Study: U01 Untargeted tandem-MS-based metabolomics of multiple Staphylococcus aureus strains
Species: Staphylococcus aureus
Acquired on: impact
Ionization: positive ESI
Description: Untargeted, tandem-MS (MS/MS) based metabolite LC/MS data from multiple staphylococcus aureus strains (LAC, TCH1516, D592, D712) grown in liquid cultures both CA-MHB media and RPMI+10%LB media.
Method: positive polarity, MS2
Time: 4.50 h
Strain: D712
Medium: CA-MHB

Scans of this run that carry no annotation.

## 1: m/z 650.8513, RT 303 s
strong (>30%): 201.124 230.114 337.224
medium (5-30%): 155.081 173.128 229.154 231.116 245.128 300.190 365.221

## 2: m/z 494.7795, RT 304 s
strong (>30%): 136.074 155.081 171.147 183.148 217.132 229.154 245.127 286.176 337.226 399.199

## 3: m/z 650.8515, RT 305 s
strong (>30%): 201.124 229.154 230.113 337.224
medium (5-30%): 173.128 183.148 213.087 217.135 244.131 365.216

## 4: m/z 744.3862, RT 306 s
strong (>30%): 183.146 211.145 212.101 215.140 217.132 226.153 229.155 342.235 344.181 742.451

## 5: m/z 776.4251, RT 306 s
strong (>30%): 245.114 583.325
medium (5-30%): 230.114 246.116 296.197 331.162 455.265 584.330 707.409 725.419

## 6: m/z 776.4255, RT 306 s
strong (>30%): 245.114 583.324
medium (5-30%): 197.128 230.113 296.197 331.162 455.266 584.326 707.410 725.419

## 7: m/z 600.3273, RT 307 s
strong (>30%): 171.113 183.150 212.102 217.134 235.144 245.128 329.183 337.224 344.181 583.329

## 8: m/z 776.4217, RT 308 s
strong (>30%): 245.114
medium (5-30%): 197.128 230.114 296.196 331.162 428.215 455.265 583.325 707.412 725.421

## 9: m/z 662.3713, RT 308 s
strong (>30%): 245.113
medium (5-30%): 197.128 246.117 298.175 342.181 397.243 455.266 496.311 583.321 584.324

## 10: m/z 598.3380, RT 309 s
strong (>30%): 171.112 183.148 212.103 217.134 227.103 245.122 329.179 337.228 344.178 583.323

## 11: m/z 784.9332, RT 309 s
strong (>30%): 230.115 245.115
medium (5-30%): 215.141 229.156 246.119 296.195 331.166 583.325 707.414 725.435

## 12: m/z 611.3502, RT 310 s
strong (>30%): 197.129 245.113
medium (5-30%): 169.134 217.135 246.118 296.197 342.182 395.267 455.265 583.322

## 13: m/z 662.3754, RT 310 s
strong (>30%): 245.115
medium (5-30%): 197.128 229.154 246.115 298.181 342.184 397.244 455.264 496.314 583.324

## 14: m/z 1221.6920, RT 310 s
strong (>30%): 827.425 1221.682
medium (5-30%): 296.195 583.322 781.457 828.428 849.513 977.580 978.577 1025.555

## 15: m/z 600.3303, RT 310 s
strong (>30%): 136.073 183.149 212.101 217.134 229.156 245.118 263.138 329.180 337.222 365.215

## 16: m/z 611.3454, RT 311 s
strong (>30%): 197.128 245.115
medium (5-30%): 120.079 201.123 211.143 212.106 229.152 296.200 342.181 455.268

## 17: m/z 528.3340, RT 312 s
strong (>30%): 110.070 183.149 215.140 223.156 229.155
medium (5-30%): 155.078 211.143 251.151 461.286 504.296

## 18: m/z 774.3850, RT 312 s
strong (>30%): 428.214
medium (5-30%): 172.115 226.117 244.131 319.184 323.171 331.159 347.178 429.218 774.385

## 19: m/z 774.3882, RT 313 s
strong (>30%): 428.214
medium (5-30%): 172.114 319.184 323.172 331.160 347.179 429.217 774.388
weak (<5%): 226.116 229.153

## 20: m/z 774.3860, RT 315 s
strong (>30%): 428.214
medium (5-30%): 172.116 229.157 319.186 331.160 347.181 429.217 473.275 774.382
weak (<5%): 474.279

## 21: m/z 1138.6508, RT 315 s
strong (>30%): 583.322 781.455 827.426 940.509 1138.647
medium (5-30%): 584.326 782.462 828.434 894.546 941.514

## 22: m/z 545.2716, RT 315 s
strong (>30%): 116.069 127.085 155.082 183.147 211.109 211.142 223.153 233.127 325.148 454.188

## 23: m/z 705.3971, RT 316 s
strong (>30%): 183.147 230.111 244.126 310.210 344.181
medium (5-30%): 169.133 213.086 227.101 231.115 337.221

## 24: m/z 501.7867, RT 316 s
strong (>30%): 136.075 185.164 217.133 229.154
medium (5-30%): 155.080 213.160 230.157 245.128 286.176 383.228

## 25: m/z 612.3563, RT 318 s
strong (>30%): 171.148 199.107 199.143 227.102 245.126 342.180 344.180 455.264 583.321
medium (5-30%): 229.118

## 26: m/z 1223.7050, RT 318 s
strong (>30%): 583.321 880.522 881.526 926.491 927.495 1223.693
medium (5-30%): 455.264 472.237 584.323 752.465

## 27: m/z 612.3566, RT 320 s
strong (>30%): 171.150 199.107 199.143 227.102 229.120 229.156 245.127 342.186 344.183 583.327

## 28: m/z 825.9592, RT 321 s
strong (>30%): 227.102 230.113 344.182 583.325 725.421
medium (5-30%): 199.107 296.197 331.163 584.327 707.409

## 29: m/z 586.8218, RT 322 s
strong (>30%): 120.079 171.146 199.108 217.133 227.104 245.126 342.183 392.183 455.266 583.325

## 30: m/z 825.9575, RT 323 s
strong (>30%): 227.104 230.114 344.183 583.328 725.424
medium (5-30%): 197.129 199.107 229.118 296.197 707.409

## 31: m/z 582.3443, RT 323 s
strong (>30%): 244.129
medium (5-30%): 147.076 155.082 183.149 211.145 217.135 227.101 229.153 245.132 310.212

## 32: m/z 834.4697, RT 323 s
strong (>30%): 227.103 230.115 344.182 583.327 725.419
medium (5-30%): 197.129 296.199 331.162 345.187 707.405

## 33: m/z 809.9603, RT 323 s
strong (>30%): 263.140 360.193
medium (5-30%): 200.141 229.154 264.145 361.195 383.230 638.355
weak (<5%): 228.136 308.199

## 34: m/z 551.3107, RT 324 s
strong (>30%): 169.133 185.164 197.129 199.107 217.132 229.154 230.113 245.127 438.164 472.289

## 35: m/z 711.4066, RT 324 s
strong (>30%): 199.108 227.104 344.183 397.246 496.314 583.325
medium (5-30%): 229.119 298.178 345.186 455.266

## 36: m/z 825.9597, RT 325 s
strong (>30%): 227.103 230.113 344.181 583.321 725.417
medium (5-30%): 199.108 296.196 331.160 345.185 707.405

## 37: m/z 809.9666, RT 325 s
strong (>30%): 263.139 360.192
medium (5-30%): 200.141 264.142 361.193 638.352
weak (<5%): 195.113 197.129 228.133 362.198

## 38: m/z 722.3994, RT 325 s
strong (>30%): 199.107 227.102 298.175 344.181 397.244 496.312 583.324
medium (5-30%): 197.128 229.117 345.184

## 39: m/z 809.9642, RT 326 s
strong (>30%): 263.138 360.191
medium (5-30%): 200.139 264.140 361.194 638.351
weak (<5%): 195.112 229.154 308.196 459.258

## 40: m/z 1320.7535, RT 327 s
strong (>30%): 926.499 1320.757
medium (5-30%): 296.195 455.265 492.321 583.324 849.524 927.500 977.586 978.586

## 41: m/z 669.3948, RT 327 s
strong (>30%): 169.134 197.128 199.107 227.102 296.198 344.182 583.324 622.029
medium (5-30%): 342.178 455.265

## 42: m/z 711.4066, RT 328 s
strong (>30%): 183.146 199.108 227.102 229.155 244.130 344.180 397.245 583.323
medium (5-30%): 229.115 263.136

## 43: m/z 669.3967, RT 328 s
strong (>30%): 622.029
medium (5-30%): 169.134 197.126 227.104 229.155 244.127 296.200 344.182 623.028 624.031

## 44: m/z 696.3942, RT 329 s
strong (>30%): 138.126 215.140 229.155 285.195 313.192 383.228
medium (5-30%): 245.114 263.141 286.198 598.362

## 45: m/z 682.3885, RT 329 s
strong (>30%): 263.141 360.192
medium (5-30%): 169.134 173.129 226.120 244.132 296.194 340.161 361.198 453.247

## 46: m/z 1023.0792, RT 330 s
strong (>30%): 360.191
medium (5-30%): 263.138 361.195 453.249 635.350 638.354 653.362
weak (<5%): 340.160 459.257 654.366

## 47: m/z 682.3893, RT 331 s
strong (>30%): 263.138 340.164 360.192
medium (5-30%): 169.134 197.128 226.119 230.112 361.196 453.247 638.349

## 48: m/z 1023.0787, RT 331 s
strong (>30%): 360.192
medium (5-30%): 263.141 361.196 653.362
weak (<5%): 340.160 362.196 453.246 635.353 636.338 654.364

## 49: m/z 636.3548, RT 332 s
strong (>30%): 120.080 166.087 171.147 199.108 227.102 455.264 583.325
medium (5-30%): 245.127 342.179 584.327

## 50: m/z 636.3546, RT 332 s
strong (>30%): 120.079 166.085 171.148 226.120 227.102 245.127 342.180 455.265 583.323 584.318

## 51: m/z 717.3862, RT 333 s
strong (>30%): 169.132 245.114 310.139 381.215 409.210 508.280 583.326
medium (5-30%): 342.181 455.262 584.332

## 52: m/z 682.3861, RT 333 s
strong (>30%): 226.119 263.141 340.163 360.192 453.245
medium (5-30%): 197.130 229.154 296.198 425.257 653.364

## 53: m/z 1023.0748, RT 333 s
strong (>30%): 360.193
medium (5-30%): 263.139 361.194 653.358
weak (<5%): 340.168 362.200 459.261 635.354 638.344 654.368

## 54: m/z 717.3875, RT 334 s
strong (>30%): 245.115 409.208 508.273 583.323
medium (5-30%): 169.133 229.153 310.139 381.214 455.266 584.330

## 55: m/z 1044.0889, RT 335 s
strong (>30%): 245.112 583.322 827.425
medium (5-30%): 246.115 342.182 355.160 455.265 584.323 828.427 1032.602

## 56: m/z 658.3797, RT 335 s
strong (>30%): 245.116
medium (5-30%): 120.079 211.142 217.133 308.196 342.177 455.267 456.267 583.326 584.332

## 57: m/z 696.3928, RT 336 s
strong (>30%): 200.139 245.114 583.323
medium (5-30%): 217.132 228.134 246.116 342.180 455.266 584.326 638.347

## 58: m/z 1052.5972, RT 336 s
strong (>30%): 245.112 827.425
medium (5-30%): 246.116 355.161 373.171 583.321 584.323 828.429 941.006 941.506

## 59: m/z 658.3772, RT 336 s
strong (>30%): 245.113 583.321
medium (5-30%): 211.142 342.180 409.245 427.271 455.261 472.288 584.324 638.350

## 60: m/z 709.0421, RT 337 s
strong (>30%): 200.138 633.007 633.337
medium (5-30%): 155.117 183.110 183.146 211.143 228.136 245.114 633.680

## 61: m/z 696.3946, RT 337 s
strong (>30%): 200.139 245.113 583.323
medium (5-30%): 228.133 246.116 342.183 455.267 472.292 584.327 638.350

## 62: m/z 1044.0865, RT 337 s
strong (>30%): 245.114 583.326 827.433
medium (5-30%): 246.118 342.182 355.163 373.174 455.265 584.329 828.436

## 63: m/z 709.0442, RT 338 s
strong (>30%): 200.139 633.001 633.334 633.666
medium (5-30%): 155.117 183.111 183.148 228.134 229.153 245.112

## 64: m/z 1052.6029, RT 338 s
strong (>30%): 245.113 827.429
medium (5-30%): 246.117 355.162 455.266 583.323 584.329 828.431 941.011 941.511

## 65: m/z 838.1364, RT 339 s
strong (>30%): 245.113 583.322
medium (5-30%): 246.117 340.162 342.181 453.244 455.266 653.359 821.416 827.426

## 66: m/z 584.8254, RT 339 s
strong (>30%): 230.113 303.207 331.201
medium (5-30%): 183.150 204.140 213.088 217.135 245.129 337.223 365.218

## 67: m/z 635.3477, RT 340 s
strong (>30%): 120.079 199.106 211.147 219.151 227.103 247.145 342.180 344.181
medium (5-30%): 455.264 583.320

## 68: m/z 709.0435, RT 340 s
strong (>30%): 200.139 229.153 633.000 633.331 633.669
medium (5-30%): 183.151 245.112 454.215 482.223 634.002

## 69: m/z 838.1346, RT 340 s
strong (>30%): 245.113 583.321
medium (5-30%): 246.115 340.162 342.179 453.244 455.265 653.361 821.415 827.427

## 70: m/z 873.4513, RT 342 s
strong (>30%): 527.284
medium (5-30%): 172.114 319.185 323.173 347.180 430.231 528.287 873.452
weak (<5%): 428.218 529.285

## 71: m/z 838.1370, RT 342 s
strong (>30%): 245.114 583.324
medium (5-30%): 246.116 340.162 453.246 455.263 638.351 653.365 821.418 827.427

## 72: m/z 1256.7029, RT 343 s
strong (>30%): 245.114 583.324 653.362 827.432 828.438
medium (5-30%): 455.265 584.327 635.351 654.362 829.437

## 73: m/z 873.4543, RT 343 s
strong (>30%): 527.282 528.285
medium (5-30%): 226.118 245.114 344.181 347.179 360.192 428.217 583.326 873.453

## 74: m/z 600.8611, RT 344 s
strong (>30%): 229.155
medium (5-30%): 110.071 127.085 155.081 211.144 223.155 245.123 251.148 348.198 461.282

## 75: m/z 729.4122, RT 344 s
strong (>30%): 199.105 200.140 227.103 245.117 342.183 344.181 455.267 583.323 638.357
medium (5-30%): 472.283

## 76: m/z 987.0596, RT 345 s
strong (>30%): 245.112 583.326
medium (5-30%): 246.117 355.159 455.266 584.327 827.418 828.425 984.477 985.472

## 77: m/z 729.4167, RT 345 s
strong (>30%): 199.107 200.138 227.102 344.182 455.262 583.321
medium (5-30%): 228.133 245.127 342.180 584.326

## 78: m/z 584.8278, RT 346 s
strong (>30%): 230.113 303.206 331.200
medium (5-30%): 140.141 155.080 183.147 213.087 245.128 365.215 399.205

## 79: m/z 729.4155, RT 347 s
strong (>30%): 199.107 200.139 227.103 342.182 344.182 455.264 583.323 638.351
medium (5-30%): 228.134 584.325

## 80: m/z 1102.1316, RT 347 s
strong (>30%): 344.181 926.491
medium (5-30%): 227.102 345.185 472.238 583.324 584.326 927.492 990.538 991.038

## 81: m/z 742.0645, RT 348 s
strong (>30%): 200.139 666.022 666.353
medium (5-30%): 155.116 183.114 201.140 228.135 344.180 583.327 666.695

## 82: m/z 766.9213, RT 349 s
strong (>30%): 169.133 227.103 310.139 344.182 381.213 409.208 508.277 583.323
medium (5-30%): 410.211 480.282

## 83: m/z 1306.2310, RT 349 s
strong (>30%): 344.181 583.323 653.359 926.495 927.498
medium (5-30%): 227.101 345.184 472.241 654.363 928.503

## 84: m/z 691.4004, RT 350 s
strong (>30%): 199.107 227.103 342.181 344.181 455.265 583.323 584.323
medium (5-30%): 229.117 245.127 472.291

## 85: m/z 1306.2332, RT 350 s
strong (>30%): 344.181 583.323 653.361 926.495 927.499
medium (5-30%): 227.103 345.185 584.326 654.362 928.504

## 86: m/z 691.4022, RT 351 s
strong (>30%): 183.146 199.107 211.145 227.103 245.115 342.182 344.181 455.264 583.322 584.324

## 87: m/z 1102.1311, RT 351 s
strong (>30%): 344.181 926.501
medium (5-30%): 227.102 345.185 472.239 583.324 584.323 927.498 990.544 991.050

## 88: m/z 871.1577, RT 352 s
strong (>30%): 227.104 344.182 583.325
medium (5-30%): 199.107 340.161 345.183 453.246 584.325 638.354 653.364

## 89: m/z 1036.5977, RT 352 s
strong (>30%): 344.181
medium (5-30%): 199.107 227.102 345.185 455.265 472.238 583.324 584.328 926.498 927.499

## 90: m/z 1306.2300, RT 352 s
strong (>30%): 344.183 583.323 653.359 926.496 927.497
medium (5-30%): 227.105 345.183 472.237 584.330 928.498

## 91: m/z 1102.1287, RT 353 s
strong (>30%): 344.182 583.326 926.496 1083.549 1084.557
medium (5-30%): 227.102 365.217 594.323 927.507 1085.550

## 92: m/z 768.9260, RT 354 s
strong (>30%): 245.113 344.181 583.322
medium (5-30%): 183.148 211.144 227.102 228.133 229.155 342.179 584.321

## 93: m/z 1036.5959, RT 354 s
strong (>30%): 344.181 583.323
medium (5-30%): 199.107 227.101 229.117 245.114 345.184 584.326 926.496 927.493

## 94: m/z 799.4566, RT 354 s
strong (>30%): 229.154 263.139 310.212 344.181 360.191 583.323
medium (5-30%): 217.136 227.101 361.194 638.346

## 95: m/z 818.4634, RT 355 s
strong (>30%): 227.101 344.181
medium (5-30%): 199.106 211.143 229.118 229.154 345.186 455.263 583.325 710.425

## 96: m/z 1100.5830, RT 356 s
strong (>30%): 344.181 1083.549 1084.550
medium (5-30%): 245.116 345.186 365.220 583.328 609.341 926.509 1085.556

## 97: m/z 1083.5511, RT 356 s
strong (>30%): 344.180 583.322 638.348 926.499 1083.551
medium (5-30%): 345.186 472.240 927.500 1032.607 1033.608

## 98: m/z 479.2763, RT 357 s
strong (>30%): 140.141 204.137 217.132 229.154 303.206 331.201
medium (5-30%): 136.076 245.126 304.212 399.205

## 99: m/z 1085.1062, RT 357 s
strong (>30%): 344.181 583.323 926.499 1083.547
medium (5-30%): 227.101 345.183 638.350 927.503 1032.605 1033.612

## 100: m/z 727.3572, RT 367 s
strong (>30%): 183.149 211.146 374.161 402.158
medium (5-30%): 326.211 327.208 375.165 437.198 438.195 499.206
